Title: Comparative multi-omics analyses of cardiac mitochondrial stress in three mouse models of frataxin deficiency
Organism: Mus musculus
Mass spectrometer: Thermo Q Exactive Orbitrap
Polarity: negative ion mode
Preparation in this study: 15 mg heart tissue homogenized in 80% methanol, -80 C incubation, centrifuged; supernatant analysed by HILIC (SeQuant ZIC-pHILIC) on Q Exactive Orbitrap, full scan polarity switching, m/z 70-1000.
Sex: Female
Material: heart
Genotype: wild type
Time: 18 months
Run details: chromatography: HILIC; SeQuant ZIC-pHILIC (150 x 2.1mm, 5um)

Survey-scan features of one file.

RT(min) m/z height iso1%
13.73 213.067 1.6e4 -
13.75 261.073 3.5e4 -
13.75 100.012 1.8e4 -
13.75 113.027 1.7e4 -
13.77 131.054 2.2e4 -
13.77 171.041 2.1e4 -
13.77 201.077 1.7e4 -
13.80 655.109 3.3e4 -
13.80 120.045 1.6e4 -
13.80 110.001 1.5e4 -
13.82 829.079 3.9e4 -
13.82 286.033 3.2e4 -
13.82 247.166 2.9e4 -
13.82 807.097 2.4e4 -
13.82 192.991 2.3e4 -
13.82 200.056 1.7e4 -
13.82 205.025 1.6e4 -
13.84 282.029 8.8e4 -
13.84 635.102 2.3e4 -
13.84 181.025 2.1e4 -
13.84 569.551 1.9e4 -
13.84 304.079 1.7e4 -
13.84 225.062 1.6e4 -
13.86 121.041 3.1e4 -
13.86 649.092 3.0e4 -
13.86 747.069 2.7e4 -
13.86 206.046 1.6e4 -
13.88 731.104 9.8e4 31
13.88 247.057 4.9e4 -
13.88 753.084 3.3e4 -
13.88 219.051 3.2e4 -
13.88 623.123 2.2e4 -
13.88 144.045 2.1e4 -
13.88 683.103 2.0e4 -
13.88 137.044 1.8e4 -
13.88 173.009 1.7e4 -
13.88 169.098 1.7e4 -
13.88 196.996 1.5e4 -
13.88 89.002 1.5e4 -
13.90 185.045 2.1e4 -
13.90 168.005 1.8e4 -
13.90 213.026 1.8e4 -
13.90 143.054 1.7e4 -
13.90 117.024 1.6e4 -
13.90 173.057 1.5e4 -
13.92 190.036 6.6e4 -
13.92 153.067 2.2e4 -
13.92 185.057 1.8e4 -
13.92 186.041 1.6e4 -
13.94 403.555 4.9e4 -
13.94 188.035 2.5e4 -
13.94 382.550 2.2e4 -
13.94 155.010 2.1e4 -
13.97 152.002 6.5e4 -
13.97 149.988 2.2e4 -
13.97 181.014 1.8e4 -
13.97 197.988 1.7e4 -
13.97 172.025 1.4e4 -
13.99 165.040 9.3e4 -
13.99 193.062 1.6e4 -
13.99 156.001 1.5e4 -
14.01 154.975 3.7e4 -
14.01 554.123 3.5e4 -
14.03 292.915 2.1e4 -
14.03 162.056 2.1e4 -
14.05 118.998 5.9e4 -
14.05 130.061 2.7e4 -
14.05 149.989 2.1e4 -
14.05 602.090 1.9e4 -
14.05 170.997 1.9e4 -
14.05 300.541 1.8e4 -
14.07 119.025 1.8e4 -
14.07 393.008 1.7e4 -
14.07 235.046 1.7e4 -
14.10 313.004 4.4e4 -
14.10 303.083 2.4e4 -
14.12 236.023 6.8e4 -
14.12 275.089 2.0e4 -
14.12 180.017 1.5e4 -
14.12 192.103 1.5e4 -
14.14 254.913 3.8e4 -
14.14 129.970 1.5e4 -
14.16 687.050 9.8e4 21
14.16 588.075 6.0e4 -
14.16 444.033 2.2e4 -
14.16 197.895 1.9e4 -
14.18 196.895 1.6e5 -
14.18 709.032 2.4e4 -
14.20 260.976 5.0e4 -
14.20 333.030 4.0e4 -
14.20 274.872 3.2e4 -
14.20 763.045 2.5e4 -
14.20 330.060 2.3e4 -
14.20 785.026 2.3e4 -
14.20 661.127 1.8e4 -
14.20 106.023 1.7e4 -
14.20 73.899 1.5e4 -
14.23 217.980 9.3e4 -
14.23 136.007 7.5e4 -
14.23 114.936 6.9e4 -
